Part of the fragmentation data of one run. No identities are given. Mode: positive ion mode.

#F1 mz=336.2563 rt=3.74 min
{"peaks": [[102.0067, 12], [109.0590, 12], [121.1084, 12], [136.0863, 13], [141.0672, 19], [146.9399, 12], [147.0822, 11], [154.0617, 14], [157.0803, 14], [163.1170, 11], [164.1017, 13], [165.0822, 13], [167.1060, 12], [171.1158, 18], [173.1335, 11], [178.0919, 18], [185.1307, 23], [188.1422, 11], [189.1262, 21], [191.0471, 11], [203.1400, 27], [204.1699, 12], [231.1405, 36], [234.1849, 17], [248.1212, 11], [249.1474, 19], [256.0908, 13], [257.1687, 22], [257.9772, 29], [258.2836, 11], [317.2360, 12], [318.0977, 13], [318.1996, 11], [319.2282, 19], [334.2336, 65], [336.2531, 999]]}

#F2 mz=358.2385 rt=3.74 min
{"peaks": [[105.0708, 87], [109.0992, 103], [110.9991, 92], [123.0766, 72], [130.0779, 87], [135.0781, 72], [143.0855, 85], [145.0928, 74], [147.1136, 83], [149.0901, 74], [159.0854, 83], [163.1444, 78], [168.1006, 111], [171.1177, 79], [177.0708, 83], [179.1026, 163], [182.1090, 92], [185.1364, 85], [188.0494, 76], [195.0958, 96], [203.0821, 89], [219.0874, 81], [229.1277, 74], [238.0972, 74], [241.1607, 78], [243.0156, 72], [253.0771, 78], [253.1595, 72], [278.1571, 87], [295.1708, 87], [299.2007, 74], [313.0771, 76], [341.2878, 85], [356.2135, 129], [356.3039, 96], [358.2342, 999]]}

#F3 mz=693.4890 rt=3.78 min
{"peaks": [[115.9581, 67], [175.1455, 63], [184.8888, 63], [185.0972, 67], [187.0248, 63], [203.0993, 59], [226.9549, 59], [265.1678, 67], [270.1268, 60], [288.1777, 63], [293.1896, 63], [320.0462, 70], [328.2086, 64], [329.2696, 63], [343.9554, 63], [355.1781, 93], [356.2262, 97], [356.9733, 71], [357.2193, 94], [358.2339, 999], [359.2376, 236], [362.1588, 71], [373.0339, 71], [375.2090, 67], [377.2518, 66], [380.1133, 66], [399.2201, 61], [399.2734, 80], [411.2086, 69], [447.2310, 69], [475.2423, 61], [511.2302, 60], [638.5891, 60], [691.3367, 81], [691.3840, 80], [693.4824, 254]]}

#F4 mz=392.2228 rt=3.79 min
{"peaks": [[94.0552, 50], [124.9920, 50], [145.0657, 51], [159.0800, 45], [159.9800, 45], [166.0957, 54], [171.0842, 46], [174.0910, 77], [193.0914, 48], [199.0930, 56], [215.0529, 47], [223.1354, 50], [229.1251, 55], [232.1242, 52], [235.1382, 46], [236.1372, 49], [248.1342, 47], [249.1134, 45], [277.1429, 50], [280.0729, 51], [288.1915, 50], [292.7675, 46], [294.1176, 45], [312.1557, 47], [328.7213, 47], [329.1776, 76], [332.1887, 48], [340.1643, 53], [340.2157, 45], [348.1766, 105], [352.0833, 45], [355.1923, 62], [374.2136, 284], [375.2241, 68], [390.2012, 272], [392.2193, 999]]}

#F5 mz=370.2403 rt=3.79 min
{"peaks": [[57.9436, 61], [104.0656, 49], [105.0690, 83], [106.0784, 67], [107.0860, 63], [110.0640, 57], [149.0963, 55], [149.1633, 58], [155.0914, 48], [156.0894, 49], [158.9320, 53], [162.1421, 57], [165.0876, 78], [171.1206, 87], [173.0938, 50], [177.0979, 52], [185.0541, 48], [185.1338, 71], [189.1259, 48], [196.0871, 49], [203.1393, 56], [205.1583, 56], [212.9072, 56], [231.1329, 84], [241.0932, 57], [246.1474, 53], [246.9005, 55], [260.1606, 51], [272.1656, 49], [275.0990, 52], [278.1278, 51], [332.1837, 52], [350.1812, 50], [368.1403, 67], [368.2225, 291], [370.2368, 999]]}

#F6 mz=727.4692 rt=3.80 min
{"peaks": [[151.9154, 57], [173.0396, 66], [175.0772, 54], [192.0309, 54], [233.0440, 69], [237.1078, 52], [241.1117, 70], [255.0922, 54], [261.1452, 54], [267.1683, 70], [270.1075, 66], [288.1577, 59], [325.1549, 62], [356.2158, 68], [357.1129, 59], [358.2417, 54], [369.1466, 54], [388.2003, 54], [390.2002, 134], [392.0844, 64], [392.2178, 999], [393.2258, 246], [394.2250, 129], [395.0813, 59], [398.2167, 58], [399.2221, 57], [408.1979, 55], [429.0849, 66], [458.0758, 66], [477.2800, 55], [497.2557, 69], [507.1842, 55], [513.1812, 55], [537.1571, 54], [546.2968, 72], [564.3628, 70]]}

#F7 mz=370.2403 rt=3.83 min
{"peaks": [[103.0528, 32], [105.0710, 44], [113.0617, 32], [133.0642, 32], [135.0783, 34], [135.1269, 35], [145.1074, 35], [148.0845, 32], [149.0563, 37], [153.1024, 38], [157.0989, 32], [165.0967, 47], [170.1144, 37], [177.0895, 62], [185.1313, 32], [189.1259, 54], [190.1322, 37], [193.1217, 44], [207.1299, 37], [218.1596, 38], [221.0896, 35], [221.1458, 32], [226.1192, 58], [228.1571, 39], [231.1292, 60], [249.1498, 71], [253.0712, 43], [260.1675, 38], [268.1699, 197], [269.1729, 44], [290.1476, 40], [293.1727, 38], [327.1604, 35], [334.2216, 33], [368.2206, 202], [370.2369, 999]]}

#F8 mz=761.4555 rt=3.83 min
{"peaks": [[105.0709, 43], [135.0783, 45], [165.0645, 54], [169.1009, 44], [224.1304, 38], [315.6748, 51], [316.1559, 50], [333.1273, 46], [353.1033, 40], [368.1949, 38], [373.1994, 105], [388.2232, 38], [390.2033, 58], [391.1188, 46], [391.2004, 62], [391.9225, 43], [392.2195, 999], [393.2231, 277], [394.1641, 41], [395.1760, 47], [397.1686, 44], [397.2198, 49], [399.2046, 60], [407.2190, 41], [412.1296, 40], [415.1993, 60], [428.2357, 43], [430.2094, 46], [430.2810, 43], [466.1962, 52], [584.1743, 41], [597.3077, 42], [655.6004, 40], [705.3773, 62], [717.3315, 42], [750.2440, 42]]}

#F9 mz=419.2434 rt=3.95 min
{"peaks": [[107.0818, 53], [123.0856, 71], [135.1269, 54], [147.0831, 62], [147.1163, 52], [149.0611, 51], [173.0631, 54], [173.1233, 55], [175.0798, 53], [177.0896, 53], [183.0909, 59], [187.1420, 51], [197.0903, 53], [221.0990, 52], [224.1066, 55], [231.1177, 55], [244.1078, 65], [247.1069, 75], [251.1814, 52], [262.1431, 61], [276.0173, 58], [281.0863, 61], [281.1397, 60], [287.9245, 53], [292.2057, 55], [302.1104, 55], [327.1605, 75], [329.2373, 53], [383.2359, 59], [383.7231, 71], [392.7347, 61], [399.2140, 54], [416.2164, 58], [417.2221, 695], [417.2752, 164], [419.2389, 999]]}

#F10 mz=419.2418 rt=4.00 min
{"peaks": [[99.0436, 76], [109.1035, 78], [121.0964, 73], [146.0656, 78], [149.0927, 108], [152.1165, 83], [155.0864, 73], [175.0719, 70], [184.0806, 84], [189.1239, 75], [190.0886, 75], [193.1024, 68], [211.0555, 68], [216.9278, 76], [240.1884, 68], [244.1097, 73], [245.1179, 73], [287.1483, 76], [308.9113, 68], [314.1667, 81], [322.1292, 70], [333.1718, 84], [343.1231, 79], [345.2043, 68], [359.1468, 73], [373.1918, 70], [376.1490, 68], [386.2184, 71], [387.2635, 68], [389.2507, 95], [403.1247, 127], [403.2046, 71], [417.1104, 95], [417.2250, 836], [417.2686, 403], [419.2394, 999]]}

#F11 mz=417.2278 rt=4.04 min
{"peaks": [[72.8900, 99], [91.0575, 94], [119.0824, 96], [121.1023, 82], [149.0588, 78], [149.1366, 80], [158.0925, 76], [181.0714, 76], [190.0914, 76], [200.1238, 80], [201.1274, 140], [205.1004, 83], [211.0295, 106], [215.1317, 76], [233.1617, 76], [235.1535, 82], [250.1920, 87], [260.0753, 78], [261.1613, 78], [275.9513, 78], [295.1733, 96], [316.1986, 80], [317.1336, 83], [341.2040, 80], [357.1730, 80], [364.1125, 83], [370.2564, 78], [388.1494, 101], [396.2149, 117], [397.1966, 105], [398.2257, 83], [399.2540, 87], [414.2764, 114], [415.1595, 138], [415.2114, 451], [417.2259, 999]]}

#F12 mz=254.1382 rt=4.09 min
{"peaks": [[109.0660, 75], [111.0475, 68], [119.0857, 69], [121.0986, 71], [129.0699, 75], [135.0817, 63], [135.1201, 60], [139.1144, 65], [142.0145, 66], [157.1079, 66], [159.1125, 60], [172.0747, 63], [173.1363, 65], [180.9267, 78], [189.1320, 65], [189.1588, 63], [190.0775, 78], [193.7833, 74], [194.0216, 69], [201.1046, 78], [204.9757, 66], [207.0955, 77], [209.1571, 88], [211.1248, 66], [212.9979, 63], [213.1603, 72], [215.0819, 61], [218.0842, 69], [226.1012, 72], [232.1323, 85], [234.0984, 72], [235.0912, 106], [237.2240, 69], [238.1107, 74], [252.1381, 310], [254.1372, 999]]}

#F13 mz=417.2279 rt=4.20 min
{"peaks": [[109.0993, 112], [112.0818, 115], [127.1439, 107], [137.1333, 107], [145.1026, 112], [149.0627, 125], [173.1016, 140], [180.0978, 110], [182.1307, 105], [206.0857, 117], [211.0236, 137], [217.1125, 110], [245.1303, 145], [249.1572, 110], [293.1693, 127], [300.1590, 120], [301.1218, 107], [303.1941, 132], [309.1177, 112], [311.6740, 135], [317.1591, 120], [325.9124, 107], [336.1382, 122], [337.0949, 110], [340.2339, 112], [342.1971, 107], [343.9961, 120], [345.1784, 132], [371.2142, 110], [372.8842, 107], [373.1994, 107], [374.2267, 132], [402.0903, 167], [414.2414, 120], [415.2044, 619], [417.2236, 999]]}

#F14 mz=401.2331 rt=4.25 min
{"peaks": [[136.9883, 42], [163.0481, 33], [169.0958, 31], [181.9509, 34], [196.1205, 39], [199.1057, 39], [202.1079, 31], [215.1258, 34], [233.1555, 40], [263.1817, 31], [281.0596, 34], [291.1622, 33], [321.1262, 43], [325.2552, 41], [327.2108, 39], [330.9405, 32], [331.3316, 33], [332.1182, 34], [337.1900, 31], [340.2046, 36], [350.1550, 31], [354.0052, 31], [354.1422, 34], [356.1355, 38], [358.2458, 31], [360.1884, 32], [361.2354, 39], [368.7565, 31], [375.2593, 34], [375.9884, 31], [383.2101, 36], [390.1476, 41], [399.2148, 336], [399.2704, 35], [399.3146, 93], [401.2300, 999]]}

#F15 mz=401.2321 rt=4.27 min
{"peaks": [[95.0461, 37], [117.0689, 30], [122.1050, 31], [127.1170, 38], [129.0779, 38], [130.9581, 32], [131.0720, 30], [132.9839, 31], [135.0835, 34], [165.1259, 35], [174.0332, 29], [175.1535, 50], [176.1533, 33], [177.0843, 29], [189.1239, 32], [195.0822, 32], [196.0926, 33], [201.0229, 41], [208.0792, 35], [217.0861, 35], [219.0986, 39], [226.1911, 44], [241.1611, 34], [266.1185, 31], [273.1974, 30], [289.1397, 32], [311.2069, 30], [318.2438, 41], [349.6673, 30], [356.1355, 37], [361.1767, 32], [384.2288, 41], [386.0777, 31], [386.2068, 31], [399.2138, 173], [401.2292, 999]]}

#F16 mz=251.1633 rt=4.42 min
{"peaks": [[107.9692, 88], [109.0245, 76], [129.0744, 115], [133.1009, 78], [139.0722, 76], [141.1406, 72], [143.0885, 79], [145.0666, 88], [145.1098, 81], [150.0639, 92], [151.1061, 70], [153.0531, 76], [162.0406, 101], [170.9070, 79], [173.1363, 70], [182.0823, 106], [189.1648, 70], [192.0914, 74], [195.1599, 108], [199.1028, 94], [199.1478, 90], [205.0754, 96], [205.0975, 92], [209.0506, 83], [209.9234, 70], [213.1510, 78], [216.0813, 69], [217.0918, 112], [223.1778, 85], [235.0037, 72], [235.1646, 70], [235.2051, 69], [237.0217, 79], [249.1470, 188], [249.1803, 101], [251.1607, 999]]}

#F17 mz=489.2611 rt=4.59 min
{"peaks": [[100.0743, 63], [157.9798, 66], [163.1497, 62], [172.0616, 73], [181.1151, 79], [193.0581, 59], [235.1288, 59], [249.1791, 61], [256.1962, 87], [267.1062, 66], [273.0647, 63], [285.1853, 61], [287.1596, 65], [295.9976, 69], [316.1512, 999], [317.1537, 196], [321.2509, 68], [325.2120, 76], [332.1688, 59], [350.8814, 59], [358.1777, 59], [364.2128, 58], [364.7086, 70], [405.2572, 65], [407.1425, 63], [408.1149, 66], [411.1845, 62], [414.2615, 58], [428.1285, 58], [429.6742, 72], [431.7684, 65], [471.2444, 535], [472.2497, 181], [473.2578, 69], [487.2607, 94], [489.2580, 561]]}

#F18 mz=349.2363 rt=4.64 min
{"peaks": [[109.0994, 69], [110.0265, 73], [119.0585, 69], [137.0564, 78], [143.0815, 69], [158.0775, 69], [166.0762, 75], [173.0972, 82], [188.0716, 69], [189.1294, 80], [192.9421, 69], [201.1274, 95], [205.0785, 69], [207.1129, 95], [211.1481, 73], [216.9631, 80], [220.9980, 78], [236.1158, 84], [243.0781, 96], [256.1455, 76], [271.1060, 71], [272.1557, 73], [273.9250, 80], [277.1528, 89], [302.8929, 73], [304.1550, 69], [313.2010, 96], [321.9615, 91], [329.1941, 75], [331.1886, 73], [340.4030, 96], [346.1518, 76], [347.1771, 95], [347.2157, 126], [347.2512, 113], [349.2343, 999]]}

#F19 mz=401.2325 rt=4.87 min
{"peaks": [[121.0736, 95], [128.0658, 70], [147.1212, 88], [161.0896, 90], [191.1053, 76], [210.8908, 70], [216.0962, 84], [218.0991, 65], [228.1531, 64], [235.1037, 62], [247.1414, 62], [269.1335, 84], [273.1613, 78], [285.1553, 62], [298.0388, 102], [299.1462, 65], [300.2213, 62], [320.2318, 76], [326.2025, 65], [329.1689, 70], [335.6825, 68], [339.1336, 62], [341.0863, 64], [347.1078, 64], [353.2232, 64], [358.2371, 121], [361.0616, 64], [366.2461, 98], [367.2638, 70], [375.0089, 67], [382.1887, 101], [386.2343, 64], [389.4719, 64], [394.1917, 68], [399.2157, 213], [401.2288, 999]]}

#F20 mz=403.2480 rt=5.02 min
{"peaks": [[127.1484, 64], [159.0775, 77], [178.0975, 55], [223.0977, 53], [231.1026, 48], [254.0315, 48], [255.2066, 52], [270.1041, 75], [275.0527, 53], [281.1063, 49], [287.1753, 82], [289.1450, 64], [298.1143, 52], [313.1367, 53], [313.1752, 81], [320.1640, 53], [324.2124, 44], [326.2150, 77], [328.2171, 60], [328.2702, 52], [338.2361, 59], [355.6887, 48], [357.1948, 64], [364.1047, 49], [366.1393, 66], [369.2650, 51], [371.0226, 53], [385.3272, 55], [386.2419, 61], [388.1884, 66], [399.8983, 64], [400.2505, 204], [401.2321, 388], [401.3085, 53], [403.2436, 999]]}

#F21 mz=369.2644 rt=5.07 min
{"peaks": [[98.0347, 44], [109.8658, 25], [113.0207, 41], [117.0754, 26], [141.0274, 36], [145.1017, 53], [159.1254, 25], [163.0766, 63], [167.1399, 27], [169.0825, 25], [175.0787, 28], [197.0723, 25], [206.1632, 25], [225.1471, 54], [229.1240, 31], [230.0994, 27], [236.0916, 25], [247.1312, 105], [253.1768, 57], [254.1867, 44], [255.1911, 30], [269.1685, 52], [281.1789, 29], [283.1895, 96], [284.1851, 27], [290.1796, 45], [295.1874, 435], [296.1887, 73], [297.2049, 28], [306.1892, 29], [327.2124, 41], [350.2798, 27], [351.2529, 92], [352.2535, 53], [357.1959, 34], [369.2604, 999]]}

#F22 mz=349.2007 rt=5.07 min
{"peaks": [[106.9090, 97], [117.0690, 66], [121.0977, 79], [126.8503, 86], [132.0996, 81], [173.0947, 69], [177.0104, 86], [183.1181, 92], [205.1898, 69], [217.1861, 69], [218.1757, 92], [233.1132, 73], [251.1344, 69], [267.2037, 86], [291.9408, 77], [316.9212, 73], [323.2201, 66], [329.2431, 49], [347.1697, 105], [347.2159, 184], [349.1982, 999]]}

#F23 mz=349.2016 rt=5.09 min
{"peaks": [[105.0689, 71], [111.1146, 54], [127.0721, 68], [127.8473, 57], [149.1340, 59], [151.1068, 60], [192.0197, 63], [219.2067, 57], [229.1249, 82], [241.1579, 71], [275.1483, 60], [278.1143, 55], [301.1632, 75], [311.1646, 60], [347.1372, 65], [347.2408, 60], [349.1976, 999]]}

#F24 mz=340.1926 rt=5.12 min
{"peaks": [[97.1041, 694], [135.0505, 610], [141.1571, 626], [150.0956, 626], [158.1124, 677], [175.9524, 643], [183.0585, 745], [183.1178, 846], [197.1446, 830], [219.1671, 982], [222.1146, 592], [225.1415, 677], [228.9622, 728], [229.0074, 677], [242.1881, 694], [251.0613, 846], [254.2820, 694], [263.1622, 643], [277.1738, 643], [283.7585, 694], [293.1317, 677], [299.1356, 796], [299.1631, 762], [299.1975, 779], [305.1065, 626], [308.2643, 610], [321.1653, 728], [321.2401, 660], [337.8809, 592], [338.2019, 440], [338.2419, 999], [338.2798, 711]]}

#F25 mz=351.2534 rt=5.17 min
{"peaks": [[109.0369, 58], [121.0996, 38], [137.1355, 36], [147.0775, 40], [153.0924, 36], [157.1028, 36], [163.1445, 36], [189.1209, 39], [191.1050, 47], [195.9447, 37], [199.1055, 35], [203.0680, 46], [211.1449, 38], [221.0864, 54], [223.1331, 36], [223.1539, 38], [239.1990, 40], [261.1062, 42], [262.2287, 46], [273.1774, 33], [273.9444, 35], [277.1457, 45], [279.1972, 37], [285.1011, 36], [288.6846, 36], [297.9696, 35], [303.1696, 34], [308.0092, 32], [332.1324, 32], [333.2105, 38], [334.2231, 43], [335.2846, 33], [336.0576, 33], [349.1961, 137], [349.2372, 198], [351.2513, 999]]}

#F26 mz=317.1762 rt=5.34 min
{"peaks": [[71.9365, 445], [87.0582, 406], [95.0539, 534], [111.1168, 999], [112.0040, 415], [117.0711, 366], [143.0863, 425], [155.1410, 376], [163.0939, 465], [176.1454, 406], [177.1639, 406], [181.1223, 415], [193.0555, 435], [203.1034, 702], [203.1762, 386], [204.1817, 386], [215.0384, 465], [223.1662, 386], [229.1040, 603], [231.0513, 406], [235.1260, 406], [240.0806, 415], [240.9859, 386], [245.1120, 376], [247.2227, 455], [248.1217, 406], [253.2057, 495], [257.9772, 445], [258.1434, 445], [260.1299, 475], [263.2336, 623], [271.2273, 406], [273.1811, 376], [274.1821, 425], [285.1721, 445], [315.1514, 623]]}

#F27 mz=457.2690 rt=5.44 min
{"peaks": [[99.0833, 61], [119.0781, 62], [121.0649, 64], [129.0724, 81], [131.0881, 58], [145.0668, 69], [155.0791, 58], [159.0876, 74], [186.1323, 57], [194.1134, 58], [215.1727, 58], [220.0921, 106], [222.1891, 54], [223.0889, 57], [235.1536, 54], [236.1159, 58], [239.1841, 64], [257.1149, 58], [310.2248, 61], [311.2142, 69], [319.1501, 56], [331.0240, 60], [343.1849, 58], [347.1302, 60], [353.2495, 58], [358.2573, 54], [363.2889, 54], [365.1806, 58], [394.3144, 62], [419.2312, 54], [433.0313, 64], [439.3464, 56], [454.2446, 64], [454.9122, 61], [455.2930, 82], [457.2656, 999]]}

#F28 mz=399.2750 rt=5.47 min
{"peaks": [[133.1011, 76], [143.0863, 63], [147.1261, 116], [155.1807, 65], [157.0483, 69], [169.0804, 72], [170.0909, 77], [185.0759, 63], [200.1013, 150], [202.0781, 69], [212.1674, 74], [215.1727, 62], [221.0987, 91], [230.1114, 86], [241.1048, 76], [253.1918, 76], [260.1620, 67], [262.1369, 65], [275.2080, 88], [298.0596, 65], [302.1868, 88], [317.2046, 72], [320.2284, 70], [321.2478, 76], [327.2400, 77], [333.2184, 65], [341.0938, 65], [347.2526, 74], [359.2148, 69], [361.1299, 63], [381.2545, 83], [382.2489, 65], [382.2784, 67], [383.2129, 69], [397.1839, 72], [399.2735, 999]]}

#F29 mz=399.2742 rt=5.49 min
{"peaks": [[107.9674, 96], [109.1016, 54], [116.1535, 43], [125.0611, 46], [138.0931, 48], [145.0645, 50], [151.1463, 45], [156.0374, 41], [157.0659, 44], [169.0849, 44], [170.0887, 85], [171.0974, 42], [202.0799, 145], [229.1023, 74], [229.1246, 73], [231.0848, 44], [241.1062, 211], [242.1095, 42], [269.1377, 42], [275.1323, 45], [293.8995, 45], [295.1942, 43], [310.2671, 51], [319.2236, 65], [337.1687, 44], [349.2288, 48], [351.6805, 46], [353.3209, 51], [381.1938, 43], [381.2649, 117], [383.3340, 51], [394.7377, 47], [396.2357, 44], [397.3164, 43], [397.3756, 45], [399.2728, 999]]}

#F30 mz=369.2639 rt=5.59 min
{"peaks": [[91.0529, 75], [107.0847, 108], [113.0215, 78], [135.1177, 89], [149.1000, 99], [174.1514, 114], [201.1587, 76], [212.9797, 78], [226.1573, 166], [227.1169, 82], [229.1455, 89], [231.2145, 78], [239.1265, 641], [240.1192, 95], [241.1425, 75], [247.1006, 86], [250.9354, 78], [255.0635, 82], [255.1588, 84], [267.1588, 237], [268.1727, 82], [269.1727, 99], [273.1908, 76], [275.1154, 80], [287.1213, 80], [291.1920, 218], [293.1795, 130], [295.1851, 140], [297.8978, 75], [306.2028, 97], [306.2620, 108], [351.2520, 158], [352.1652, 88], [353.2455, 88], [367.2386, 175], [369.2608, 999]]}

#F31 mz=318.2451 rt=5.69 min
{"peaks": [[107.0841, 54], [127.0365, 63], [135.0740, 69], [149.0614, 58], [152.1021, 61], [170.1122, 73], [173.0948, 61], [185.1032, 52], [185.1411, 76], [188.1020, 60], [195.0325, 60], [213.0876, 55], [213.1298, 55], [214.1261, 54], [220.1677, 52], [231.1355, 107], [234.9677, 83], [240.0470, 55], [241.9937, 66], [251.1787, 54], [252.1354, 79], [267.1980, 52], [277.1665, 81], [281.1836, 54], [300.1493, 55], [315.2265, 52], [316.2299, 67], [318.2433, 999]]}

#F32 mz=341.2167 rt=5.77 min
{"peaks": [[109.0640, 42], [131.0834, 39], [133.1032, 83], [135.0899, 38], [135.1207, 49], [137.0594, 162], [143.0809, 48], [147.0804, 41], [147.1167, 46], [149.0903, 44], [153.0926, 39], [161.1398, 48], [163.1472, 54], [175.1124, 92], [176.1083, 40], [177.1255, 38], [181.0981, 38], [195.0960, 81], [203.1760, 52], [205.2009, 57], [223.1447, 42], [231.1358, 51], [231.1699, 44], [249.1825, 122], [263.2882, 45], [272.2507, 52], [277.1781, 999], [278.1852, 167], [279.1442, 45], [295.1899, 75], [301.1528, 55], [312.2047, 55], [321.2510, 44], [325.2229, 39], [339.2930, 41], [341.2122, 176]]}

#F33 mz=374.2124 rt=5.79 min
{"peaks": [[121.0997, 65], [129.0563, 68], [133.1031, 91], [143.0837, 62], [151.0798, 82], [151.1165, 68], [157.0655, 86], [169.1086, 97], [173.0830, 80], [173.1075, 59], [195.1293, 71], [208.1077, 60], [220.1080, 60], [226.1131, 62], [236.9144, 62], [253.1755, 63], [272.1028, 82], [284.2147, 65], [291.1852, 82], [292.1851, 70], [295.2276, 59], [297.1801, 73], [297.2247, 65], [303.1628, 62], [313.1760, 124], [321.0654, 60], [321.6648, 71], [326.0560, 60], [326.8651, 80], [342.0754, 59], [357.1425, 70], [358.2153, 62], [371.2157, 59], [371.4135, 65], [372.1669, 161], [374.2090, 999]]}

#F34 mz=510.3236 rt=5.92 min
{"peaks": [[122.0918, 40], [124.1123, 37], [137.1053, 54], [149.0903, 42], [203.1448, 38], [213.2702, 46], [222.1354, 44], [234.1167, 38], [248.0525, 38], [255.1174, 55], [273.2730, 51], [301.1287, 54], [312.3208, 42], [323.1659, 40], [331.1395, 43], [339.1590, 38], [351.2469, 39], [353.1781, 39], [374.2099, 46], [375.2073, 40], [382.2341, 160], [383.2444, 89], [384.2365, 56], [422.4644, 39], [435.2287, 42], [438.8069, 44], [441.2074, 46], [452.7027, 40], [453.2491, 43], [469.2581, 40], [479.2862, 38], [479.3298, 46], [485.1646, 41], [492.3096, 115], [508.3070, 62], [510.3185, 999]]}

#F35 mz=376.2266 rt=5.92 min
{"peaks": [[131.0902, 53], [132.0833, 52], [140.9232, 58], [174.1040, 55], [177.0895, 61], [187.0412, 53], [194.9098, 58], [209.1255, 78], [216.8544, 52], [232.1414, 52], [268.2018, 62], [274.1677, 62], [294.3632, 102], [330.0467, 72], [333.2508, 56], [341.0824, 53], [343.2177, 58], [374.2090, 999], [376.2226, 354]]}

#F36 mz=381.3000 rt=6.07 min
{"peaks": [[104.9975, 81], [106.0668, 77], [133.1010, 75], [138.1022, 81], [164.0101, 96], [175.1098, 86], [193.1218, 73], [200.1209, 71], [208.1280, 79], [209.1319, 81], [213.1628, 82], [215.1112, 77], [235.1315, 67], [242.2007, 67], [244.0503, 99], [249.9873, 71], [257.1242, 84], [257.1753, 82], [266.2775, 82], [278.0845, 79], [289.2533, 92], [295.1571, 77], [295.2689, 79], [301.1784, 101], [305.2458, 71], [307.2101, 73], [317.1689, 77], [318.1834, 75], [341.0678, 94], [345.2394, 112], [361.1787, 107], [364.2870, 92], [378.2670, 77], [379.2397, 109], [379.2740, 82], [381.2958, 999]]}

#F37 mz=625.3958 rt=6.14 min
{"peaks": [[133.0848, 47], [159.1176, 53], [193.0940, 42], [209.1369, 47], [214.1256, 45], [242.2904, 55], [260.1007, 45], [279.1907, 106], [297.2042, 49], [307.2135, 45], [327.1459, 47], [329.2372, 45], [371.1583, 62], [371.7819, 50], [372.1566, 67], [383.1150, 51], [388.8865, 49], [396.2171, 42], [399.1638, 45], [401.1768, 42], [414.2048, 45], [458.1435, 45], [479.2469, 52], [514.1009, 42], [525.2165, 44], [543.2240, 51], [556.3013, 44], [559.4039, 45], [561.2884, 43], [565.5828, 58], [580.2457, 48], [587.1844, 44], [592.3272, 45], [611.3986, 44], [623.3032, 45], [625.3914, 999]]}

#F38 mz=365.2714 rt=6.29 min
{"peaks": [[88.9177, 48], [125.0633, 32], [127.1149, 36], [133.1057, 30], [135.0739, 35], [135.1109, 42], [152.0901, 41], [165.0919, 71], [179.1032, 37], [182.1471, 30], [194.1309, 28], [207.1388, 36], [209.0739, 33], [210.0939, 38], [219.2146, 41], [221.1609, 41], [222.1417, 30], [223.1038, 36], [223.1544, 40], [226.9481, 41], [245.2303, 31], [247.1790, 34], [247.2314, 31], [286.3195, 31], [289.2231, 36], [292.1720, 31], [300.8770, 36], [300.9875, 40], [306.2623, 36], [334.9720, 39], [347.2558, 139], [348.2611, 58], [363.2039, 31], [363.2509, 44], [365.2689, 999]]}

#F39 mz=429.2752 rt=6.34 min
{"peaks": [[130.0532, 23], [134.1086, 26], [135.1107, 23], [137.0983, 24], [141.0697, 34], [162.0914, 24], [171.0841, 24], [171.1205, 27], [177.1743, 26], [183.1286, 28], [184.0779, 28], [195.1239, 26], [203.0682, 23], [205.1924, 26], [206.1915, 27], [217.0831, 28], [227.1499, 33], [245.1116, 24], [253.1472, 23], [261.1376, 24], [265.2036, 25], [272.1268, 54], [290.1702, 162], [291.1720, 73], [317.2060, 52], [341.1743, 34], [349.2133, 25], [351.1798, 24], [358.1854, 38], [360.1241, 24], [363.1406, 26], [413.3198, 26], [418.8396, 29], [427.1203, 27], [427.2522, 32], [429.2714, 999]]}

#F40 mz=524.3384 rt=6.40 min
{"peaks": [[118.1199, 64], [121.1020, 59], [131.0196, 62], [139.9774, 65], [147.1380, 62], [205.1178, 77], [210.1168, 65], [221.1548, 57], [249.1258, 70], [272.0637, 65], [299.0739, 69], [317.1618, 78], [319.1819, 57], [335.1575, 78], [341.1781, 69], [351.1837, 78], [351.2919, 57], [371.2450, 72], [382.2342, 129], [383.2344, 70], [386.2772, 64], [397.1172, 72], [411.2332, 67], [417.2161, 59], [427.2444, 65], [435.2289, 59], [483.2816, 57], [486.3931, 59], [490.2018, 67], [495.2205, 69], [498.2946, 78], [503.0151, 61], [506.3132, 78], [522.3381, 64], [522.4151, 72], [524.3326, 999]]}

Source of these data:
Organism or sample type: Cyanobacteria
Instrument: maXis
Preparation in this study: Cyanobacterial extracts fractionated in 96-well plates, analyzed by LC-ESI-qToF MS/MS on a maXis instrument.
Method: LC-ESI-qToF MS/MS, maXis
Title: Cyanobacteria
Repository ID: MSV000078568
